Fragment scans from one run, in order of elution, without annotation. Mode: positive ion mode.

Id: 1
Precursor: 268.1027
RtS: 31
mz: [85.026,136.061,171.033,175.118,177.050,182.964,203.052,204.960,220.060,268.100]
RelativeIntensity: [12,100,7,10,14,8,8,8,8,91]

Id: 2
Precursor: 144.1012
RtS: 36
mz: [129.029,144.100]
RelativeIntensity: [12,100]

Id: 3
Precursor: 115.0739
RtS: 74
mz: [97.062,115.073]
RelativeIntensity: [26,100]

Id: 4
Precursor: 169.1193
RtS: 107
mz: [97.099,111.109,112.071,125.057,128.989,132.979,137.021,145.031,156.018,169.118]
RelativeIntensity: [11,12,9,13,12,12,14,20,13,100]

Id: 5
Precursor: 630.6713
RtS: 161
mz: [85.025,153.017,177.053,303.085,304.088,359.042,449.146,465.137,476.117,630.664]
RelativeIntensity: [15,16,15,100,11,12,20,34,15,12]

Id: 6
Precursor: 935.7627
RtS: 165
mz: [153.017,301.071,303.083,304.090,359.043,377.055,395.065,630.172,667.145,668.152]
RelativeIntensity: [17,45,100,22,31,20,18,26,32,16]

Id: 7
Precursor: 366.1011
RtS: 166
mz: [153.013,177.053,237.029,261.052,303.083,325.076,334.076,336.074,343.083,359.044]
RelativeIntensity: [32,33,21,21,53,100,77,17,66,19]

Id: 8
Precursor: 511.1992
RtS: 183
mz: [117.037,127.038,177.053,201.062,216.078,305.144,307.126,337.058,350.130,494.172]
RelativeIntensity: [15,14,77,14,16,14,28,29,25,100]

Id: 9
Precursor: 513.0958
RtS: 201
mz: [117.034,145.029,146.030,149.096,177.059,191.065,233.062,251.124,337.052,460.447]
RelativeIntensity: [56,35,35,34,100,41,34,42,89,49]

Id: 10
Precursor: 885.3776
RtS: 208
mz: [136.069,146.058,157.096,185.095,234.114,303.097,330.149,385.180,492.239,885.382]
RelativeIntensity: [7,14,11,9,7,7,11,9,8,100]

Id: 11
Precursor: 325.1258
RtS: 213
mz: [155.142,172.104,185.121,191.113,231.160,244.029,305.135,314.140,317.879,325.124]
RelativeIntensity: [12,13,10,10,11,10,10,10,10,100]

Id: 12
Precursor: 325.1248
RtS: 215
mz: [124.075,169.129,173.006,175.036,248.136,250.095,300.132,316.147,323.144,325.127]
RelativeIntensity: [5,5,5,5,4,6,4,7,10,100]

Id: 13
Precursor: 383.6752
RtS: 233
mz: [261.137,322.663,335.155,360.677,368.679,369.165,369.674,374.670,375.172,383.674]
RelativeIntensity: [5,6,5,7,9,9,12,19,12,100]

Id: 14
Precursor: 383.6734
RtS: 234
mz: [130.066,136.999,223.070,239.105,245.019,251.067,368.668,369.152,374.668,383.675]
RelativeIntensity: [12,6,7,9,5,7,9,5,38,100]

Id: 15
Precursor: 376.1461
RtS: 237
mz: [130.064,138.024,179.002,191.073,245.311,279.059,292.116,333.823,362.138,376.148]
RelativeIntensity: [68,11,13,10,11,10,10,10,12,100]

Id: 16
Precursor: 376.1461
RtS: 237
mz: [107.046,130.064,131.065,235.959,247.839,257.994,279.142,288.143,367.142,376.146]
RelativeIntensity: [3,10,3,3,3,3,3,3,3,100]

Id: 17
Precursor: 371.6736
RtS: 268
mz: [181.013,299.053,315.088,327.052,340.658,343.078,344.083,357.097,358.100,371.672]
RelativeIntensity: [11,7,12,9,9,100,28,8,8,30]

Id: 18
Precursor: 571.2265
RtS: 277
mz: [117.068,127.038,147.078,159.115,323.175,366.116,403.363,457.198,569.296,571.224]
RelativeIntensity: [22,12,9,26,39,7,8,9,41,100]

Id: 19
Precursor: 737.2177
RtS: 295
mz: [159.081,172.070,365.065,365.101,366.099,367.072,395.108,396.110,543.056,546.946]
RelativeIntensity: [7,6,12,63,11,8,100,18,5,6]

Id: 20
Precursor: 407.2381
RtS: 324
mz: [193.978,281.086,344.003,370.168,389.098,403.143,404.303,405.225,405.256,407.239]
RelativeIntensity: [4,4,2,3,3,2,3,3,3,100]

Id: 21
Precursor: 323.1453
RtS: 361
mz: [186.962,228.971,246.971,262.893,323.147]
RelativeIntensity: [10,6,4,6,100]

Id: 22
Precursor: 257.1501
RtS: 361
mz: [153.092,163.151,183.083,214.943,228.126,243.042,257.153]
RelativeIntensity: [13,19,11,7,19,13,100]

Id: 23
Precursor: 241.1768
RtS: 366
mz: [81.030,109.060,139.073,142.059,153.089,183.055,183.139,184.142,225.141,241.176]
RelativeIntensity: [100,18,27,22,41,12,14,15,12,45]

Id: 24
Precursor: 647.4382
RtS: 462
mz: [89.061,95.083,133.088,177.111,233.192,234.190,277.218,321.232,581.369,647.447]
RelativeIntensity: [43,17,22,27,48,18,25,15,29,100]

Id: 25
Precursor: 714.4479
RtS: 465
mz: [127.035,201.075,275.204,287.149,375.198,391.192,442.375,479.240,710.497,714.447]
RelativeIntensity: [8,5,3,10,6,4,3,3,5,100]

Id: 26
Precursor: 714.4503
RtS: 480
mz: [199.093,215.086,245.142,271.151,331.174,361.240,391.183,710.497,711.508,714.445]
RelativeIntensity: [8,5,5,9,6,7,5,8,7,100]

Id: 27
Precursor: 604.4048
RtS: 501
mz: [89.060,133.086,163.110,205.106,233.190,255.162,277.216,321.240,429.256,604.397]
RelativeIntensity: [25,33,11,12,19,11,10,25,9,100]

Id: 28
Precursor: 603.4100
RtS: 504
mz: [89.060,121.061,133.086,233.185,278.216,491.278,583.446,600.465,601.470,603.416]
RelativeIntensity: [35,31,26,20,21,51,24,65,17,100]

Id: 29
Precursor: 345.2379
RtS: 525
mz: [115.036,251.076,278.964,328.189,343.196,343.704,345.238]
RelativeIntensity: [6,4,7,4,32,9,100]

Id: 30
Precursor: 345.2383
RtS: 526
mz: [163.027,189.040,223.035,233.075,320.081,321.106,327.216,343.142,343.192,345.238]
RelativeIntensity: [9,11,7,10,18,6,12,7,21,100]

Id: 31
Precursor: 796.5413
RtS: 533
mz: [89.059,121.062,133.083,147.075,159.107,165.084,233.192,277.215,779.504,796.548]
RelativeIntensity: [27,11,11,17,10,16,8,32,17,100]

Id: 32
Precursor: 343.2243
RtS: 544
mz: [196.045,208.002,251.080,263.064,327.210,331.963,343.227]
RelativeIntensity: [7,7,11,7,7,6,100]

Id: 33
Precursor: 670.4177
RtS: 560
mz: [90.061,267.156,287.144,331.170,419.183,419.257,539.623,548.418,667.465,670.420]
RelativeIntensity: [4,4,5,4,4,4,5,5,7,100]

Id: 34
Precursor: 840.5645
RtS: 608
mz: [89.058,121.065,133.083,149.096,177.111,233.174,233.189,277.216,823.530,840.566]
RelativeIntensity: [18,21,25,10,12,9,10,20,15,100]

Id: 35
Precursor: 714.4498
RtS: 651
mz: [172.063,199.094,215.092,271.147,375.194,463.247,507.270,711.514,712.492,714.446]
RelativeIntensity: [3,7,4,7,4,4,5,8,4,100]

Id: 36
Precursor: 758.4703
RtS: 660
mz: [89.058,155.065,215.085,435.226,479.247,507.281,523.268,754.527,755.532,758.472]
RelativeIntensity: [5,3,4,4,4,3,5,6,4,100]

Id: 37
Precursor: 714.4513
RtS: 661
mz: [199.098,218.064,277.217,287.146,463.251,479.285,641.350,710.498,711.497,714.449]
RelativeIntensity: [4,3,7,3,4,3,6,5,4,100]

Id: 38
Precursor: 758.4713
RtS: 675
mz: [278.216,321.255,419.208,479.255,685.387,732.340,738.516,754.481,754.530,758.471]
RelativeIntensity: [3,4,4,3,3,3,4,3,7,100]

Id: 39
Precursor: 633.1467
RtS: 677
mz: [225.041,225.069,226.043,301.022,301.052,357.061,371.099,373.100,447.111,633.148]
RelativeIntensity: [15,15,13,14,15,16,17,46,23,100]

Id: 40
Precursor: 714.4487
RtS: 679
mz: [155.066,199.091,215.087,243.119,277.212,287.142,479.250,710.492,711.511,714.446]
RelativeIntensity: [3,8,4,4,4,5,4,6,3,100]

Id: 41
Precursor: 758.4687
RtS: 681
mz: [139.073,171.064,199.092,200.099,243.126,419.219,435.219,700.390,754.523,758.473]
RelativeIntensity: [3,3,3,4,5,5,4,3,4,100]

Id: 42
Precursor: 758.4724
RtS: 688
mz: [199.090,234.193,243.122,479.245,507.275,685.360,754.525,755.448,755.513,758.472]
RelativeIntensity: [4,4,7,5,6,3,5,5,5,100]

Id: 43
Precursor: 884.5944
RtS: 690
mz: [89.057,121.064,177.112,233.190,234.193,259.205,269.169,277.215,303.228,884.598]
RelativeIntensity: [26,12,20,17,11,14,11,22,11,100]

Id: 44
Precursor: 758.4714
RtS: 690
mz: [199.096,287.144,315.184,331.171,419.228,435.229,685.362,754.520,755.530,758.474]
RelativeIntensity: [5,4,5,6,4,3,4,10,6,100]

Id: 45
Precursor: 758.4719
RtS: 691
mz: [199.094,243.115,289.155,331.176,391.193,419.224,435.222,754.521,755.523,758.472]
RelativeIntensity: [4,4,4,4,5,5,4,7,4,100]

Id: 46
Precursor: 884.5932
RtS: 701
mz: [89.058,131.070,165.089,233.190,277.222,505.277,713.426,714.441,867.573,884.599]
RelativeIntensity: [11,13,9,8,13,7,8,10,10,100]

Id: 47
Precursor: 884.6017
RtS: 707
mz: [87.039,133.085,165.090,233.169,277.215,542.763,713.456,714.457,867.568,884.595]
RelativeIntensity: [10,22,13,11,13,8,16,7,7,100]

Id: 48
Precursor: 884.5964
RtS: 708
mz: [89.058,133.086,147.080,177.112,184.886,233.187,234.190,277.212,375.214,884.595]
RelativeIntensity: [12,11,13,11,10,14,9,19,9,100]

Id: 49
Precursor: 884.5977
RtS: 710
mz: [89.058,133.085,191.104,233.187,563.017,713.450,714.457,817.453,867.560,884.594]
RelativeIntensity: [26,35,10,23,11,24,9,9,11,100]

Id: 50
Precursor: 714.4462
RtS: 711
mz: [155.074,199.094,259.111,347.182,375.200,391.191,463.261,710.495,711.499,714.450]
RelativeIntensity: [2,3,2,2,5,2,3,4,6,100]

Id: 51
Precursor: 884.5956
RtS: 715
mz: [87.043,89.057,133.083,149.094,233.191,277.216,713.439,867.589,882.624,884.590]
RelativeIntensity: [24,58,24,18,31,36,51,20,30,100]

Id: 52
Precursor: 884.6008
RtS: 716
mz: [87.042,89.058,133.084,147.082,233.192,277.214,713.449,882.608,882.644,884.599]
RelativeIntensity: [12,19,29,19,10,16,10,9,13,100]

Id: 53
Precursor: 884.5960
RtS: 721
mz: [89.057,133.085,178.106,233.188,278.222,713.428,714.450,867.565,868.605,884.603]
RelativeIntensity: [17,10,9,27,11,16,12,9,8,100]

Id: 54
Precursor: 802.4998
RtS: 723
mz: [227.114,347.170,435.223,463.247,729.403,798.549,799.482,799.535,800.539,802.506]
RelativeIntensity: [4,4,4,4,4,8,3,12,5,100]

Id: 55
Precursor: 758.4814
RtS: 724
mz: [199.092,246.100,331.172,391.199,419.218,435.216,685.379,754.518,755.521,758.472]
RelativeIntensity: [7,2,3,5,4,2,3,8,5,100]

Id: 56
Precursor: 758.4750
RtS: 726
mz: [155.067,183.100,199.097,271.147,331.172,347.171,419.221,754.531,755.527,758.476]
RelativeIntensity: [4,5,4,3,4,3,4,4,6,100]

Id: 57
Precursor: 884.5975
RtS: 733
mz: [87.045,89.056,133.084,233.186,277.217,713.445,714.438,867.558,882.626,884.597]
RelativeIntensity: [10,13,10,11,26,27,17,11,10,100]

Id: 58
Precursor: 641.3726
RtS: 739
mz: [213.154,292.206,313.272,316.967,350.822,361.207,405.175,581.366,639.372,641.365]
RelativeIntensity: [4,5,8,4,5,4,4,4,25,100]

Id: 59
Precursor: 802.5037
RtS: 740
mz: [199.094,359.200,391.193,479.252,551.305,567.294,729.400,798.546,799.564,802.501]
RelativeIntensity: [4,4,4,4,4,4,4,12,4,100]

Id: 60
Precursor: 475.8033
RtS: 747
mz: [89.058,133.084,165.091,177.112,210.118,408.748,411.229,411.728,459.297,464.809]
RelativeIntensity: [94,83,75,75,80,100,89,70,89,77]

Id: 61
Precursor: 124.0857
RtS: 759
mz: [123.090,123.963,124.043,124.087]
RelativeIntensity: [12,26,6,100]

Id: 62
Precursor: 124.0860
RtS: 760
mz: [123.093,123.964,124.003,124.085]
RelativeIntensity: [11,4,13,100]

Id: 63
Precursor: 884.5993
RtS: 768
mz: [89.059,133.085,150.066,233.191,277.217,331.171,713.438,714.455,802.489,884.592]
RelativeIntensity: [17,15,10,32,42,7,86,23,11,100]

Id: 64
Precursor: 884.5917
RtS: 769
mz: [87.042,89.061,119.078,177.113,233.192,277.213,713.437,714.455,715.452,884.594]
RelativeIntensity: [16,7,8,8,25,15,62,22,8,100]

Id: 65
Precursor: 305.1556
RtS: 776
mz: [90.975,175.011,262.833,303.143,305.156]
RelativeIntensity: [10,5,8,17,100]

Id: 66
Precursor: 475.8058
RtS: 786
mz: [133.086,144.078,165.093,277.214,411.225,459.276,460.288,464.820,467.288,475.806]
RelativeIntensity: [27,27,25,35,37,100,23,27,40,26]

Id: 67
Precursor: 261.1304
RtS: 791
mz: [90.977,201.070,232.273,251.908,261.130]
RelativeIntensity: [11,10,5,7,100]

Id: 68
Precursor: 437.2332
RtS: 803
mz: [96.908,110.913,163.000,183.056,184.889,434.261,434.756,435.211,435.261,437.230]
RelativeIntensity: [5,5,5,9,8,5,12,22,5,100]

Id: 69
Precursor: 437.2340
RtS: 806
mz: [155.029,178.116,277.141,298.992,313.114,321.056,434.751,435.169,435.272,437.232]
RelativeIntensity: [11,9,8,7,7,8,23,8,21,100]

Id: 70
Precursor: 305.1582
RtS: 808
mz: [138.902,164.007,166.091,217.083,303.140]
RelativeIntensity: [50,93,54,82,100]

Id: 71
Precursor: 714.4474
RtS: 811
mz: [199.095,271.148,287.145,375.189,463.249,581.370,641.351,710.485,711.493,714.446]
RelativeIntensity: [2,3,2,3,3,3,2,4,3,100]

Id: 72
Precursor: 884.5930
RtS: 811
mz: [89.057,133.085,233.184,234.192,277.216,713.442,714.448,715.444,801.503,884.596]
RelativeIntensity: [17,22,15,19,35,75,35,21,13,100]

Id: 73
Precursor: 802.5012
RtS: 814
mz: [185.079,199.092,284.262,331.170,551.300,669.412,670.419,729.390,798.549,802.499]
RelativeIntensity: [4,6,4,6,6,8,4,5,15,100]

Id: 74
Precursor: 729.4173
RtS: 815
mz: [273.189,283.279,342.773,390.186,669.414,671.448,725.481,727.376,727.427,729.414]
RelativeIntensity: [3,3,3,3,6,3,3,4,8,100]

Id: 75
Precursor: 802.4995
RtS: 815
mz: [199.094,273.192,463.247,479.240,567.304,568.302,669.415,798.541,799.564,802.498]
RelativeIntensity: [4,4,6,5,4,4,8,8,5,100]

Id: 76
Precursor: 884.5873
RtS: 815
mz: [87.042,89.058,133.088,233.187,277.214,278.218,713.437,714.438,715.436,884.593]
RelativeIntensity: [34,24,27,34,57,21,88,34,24,100]

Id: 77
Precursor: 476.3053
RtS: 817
mz: [89.059,121.059,133.084,277.212,407.202,408.748,411.234,459.286,467.286,467.791]
RelativeIntensity: [68,31,100,32,38,63,47,86,93,57]

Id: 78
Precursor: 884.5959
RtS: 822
mz: [87.041,89.057,121.064,133.080,233.189,277.217,713.440,714.444,715.458,884.595]
RelativeIntensity: [10,22,12,14,17,49,64,13,11,100]

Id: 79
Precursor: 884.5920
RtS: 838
mz: [87.035,89.056,133.085,147.078,234.190,277.210,713.432,714.443,757.471,884.588]
RelativeIntensity: [9,12,21,18,9,24,35,21,9,100]

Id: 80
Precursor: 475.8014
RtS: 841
mz: [113.132,133.084,177.113,408.748,411.226,459.273,464.813,467.287,467.791,475.804]
RelativeIntensity: [27,59,25,44,37,31,35,66,28,100]

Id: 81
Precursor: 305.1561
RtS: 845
mz: [164.003,212.856,214.079,232.169,235.028,238.049,245.018,303.138,305.155]
RelativeIntensity: [3,5,3,7,5,7,6,15,100]

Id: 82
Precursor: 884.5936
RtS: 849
mz: [89.058,133.087,177.110,221.142,233.191,234.194,713.437,714.454,758.461,884.590]
RelativeIntensity: [23,25,18,11,14,11,76,15,13,100]

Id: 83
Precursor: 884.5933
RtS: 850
mz: [89.057,233.187,234.208,277.216,713.435,714.448,715.450,757.467,867.565,884.592]
RelativeIntensity: [12,22,9,22,36,9,11,13,10,100]

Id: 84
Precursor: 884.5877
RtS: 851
mz: [89.060,133.088,177.111,233.188,277.215,311.295,713.443,714.458,757.447,884.590]
RelativeIntensity: [39,26,19,34,35,89,67,21,18,100]

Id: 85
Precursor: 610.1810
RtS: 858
mz: [167.053,225.038,239.093,285.008,299.062,355.067,356.064,357.068,415.041,610.179]
RelativeIntensity: [13,16,24,54,27,78,19,17,14,100]

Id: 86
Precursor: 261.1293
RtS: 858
mz: [216.964,261.126]
RelativeIntensity: [11,100]

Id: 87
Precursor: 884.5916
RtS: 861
mz: [133.085,165.090,226.945,233.189,234.195,277.224,713.432,757.472,867.570,884.588]
RelativeIntensity: [22,8,8,22,14,11,21,13,10,100]

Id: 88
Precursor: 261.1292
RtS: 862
mz: [90.975,91.980,189.130,259.111,259.135,261.128]
RelativeIntensity: [15,4,5,5,8,100]

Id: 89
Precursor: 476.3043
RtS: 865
mz: [89.056,133.088,188.105,210.112,221.140,277.218,304.203,411.226,459.278,467.291]
RelativeIntensity: [97,57,44,41,49,34,44,49,34,100]

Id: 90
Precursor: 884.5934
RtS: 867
mz: [121.063,133.083,149.094,199.088,233.193,277.215,713.450,757.472,867.564,884.594]
RelativeIntensity: [16,24,15,13,21,15,17,19,12,100]

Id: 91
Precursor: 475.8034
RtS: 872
mz: [89.060,133.086,177.112,221.133,408.754,411.230,459.282,467.289,473.323,475.808]
RelativeIntensity: [99,45,49,46,52,100,53,47,85,74]

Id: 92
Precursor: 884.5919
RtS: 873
mz: [87.042,89.057,133.084,175.097,226.950,233.190,234.192,277.214,867.569,884.593]
RelativeIntensity: [4,7,8,4,7,7,4,8,8,100]

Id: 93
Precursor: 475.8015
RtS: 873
mz: [89.058,121.059,133.085,200.950,348.218,411.226,451.237,459.273,467.292,475.803]
RelativeIntensity: [100,49,59,59,33,91,34,78,84,94]

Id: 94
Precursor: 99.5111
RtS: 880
mz: [78.996,88.002,92.949,97.008,98.006]
RelativeIntensity: [18,44,7,100,18]

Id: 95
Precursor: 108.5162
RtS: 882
mz: [87.002,88.950,90.943,94.999,96.006,98.015,98.947,99.947,105.014]
RelativeIntensity: [100,11,6,9,44,10,8,9,9]

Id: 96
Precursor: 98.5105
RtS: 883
mz: [85.996,87.005,88.005,96.008,97.008]
RelativeIntensity: [15,100,17,80,31]

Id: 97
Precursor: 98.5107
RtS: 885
mz: [87.002,88.116,90.950,95.008,96.008,97.009]
RelativeIntensity: [100,10,5,7,92,25]

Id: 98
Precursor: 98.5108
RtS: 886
mz: [87.002,95.885,96.008,97.005]
RelativeIntensity: [67,8,100,17]

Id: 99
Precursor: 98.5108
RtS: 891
mz: [77.996,82.993,86.004,87.003,89.938,90.007,90.943,95.008,96.008]
RelativeIntensity: [8,7,18,100,10,12,12,10,88]

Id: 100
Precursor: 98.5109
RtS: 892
mz: [78.002,86.004,86.902,86.937,87.003,87.062,88.004,90.948,96.008]
RelativeIntensity: [6,5,6,3,100,4,6,3,79]

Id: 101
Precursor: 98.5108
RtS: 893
mz: [77.002,86.003,87.003,88.019,88.951,90.946,95.010,95.983,96.007,97.009]
RelativeIntensity: [15,10,100,10,17,24,19,8,64,11]

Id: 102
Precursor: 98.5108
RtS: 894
mz: [82.071,86.007,87.003,88.949,90.947,95.011,96.008,97.009]
RelativeIntensity: [3,6,100,3,18,4,73,16]

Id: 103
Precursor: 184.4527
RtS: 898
mz: [89.942,113.965,118.944,130.967,131.977,141.957,159.967,160.970,177.973,181.947]
RelativeIntensity: [10,24,9,9,13,46,100,18,11,10]

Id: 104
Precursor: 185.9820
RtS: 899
mz: [84.963,89.938,118.939,128.947,136.952,145.930,159.965,161.973,163.938,181.950]
RelativeIntensity: [24,17,30,27,49,35,35,20,69,100]

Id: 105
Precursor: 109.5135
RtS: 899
mz: [77.999,78.999,86.005,87.004,95.006,96.009,97.000,99.012,99.948,106.013]
RelativeIntensity: [9,2,7,100,2,25,3,7,4,3]

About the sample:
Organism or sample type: Citrus sinensis
MS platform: maXis 4G
Study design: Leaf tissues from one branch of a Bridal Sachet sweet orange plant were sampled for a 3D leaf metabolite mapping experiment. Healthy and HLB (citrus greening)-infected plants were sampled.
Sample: extract: ethanol (100%); material: leaf
Dataset: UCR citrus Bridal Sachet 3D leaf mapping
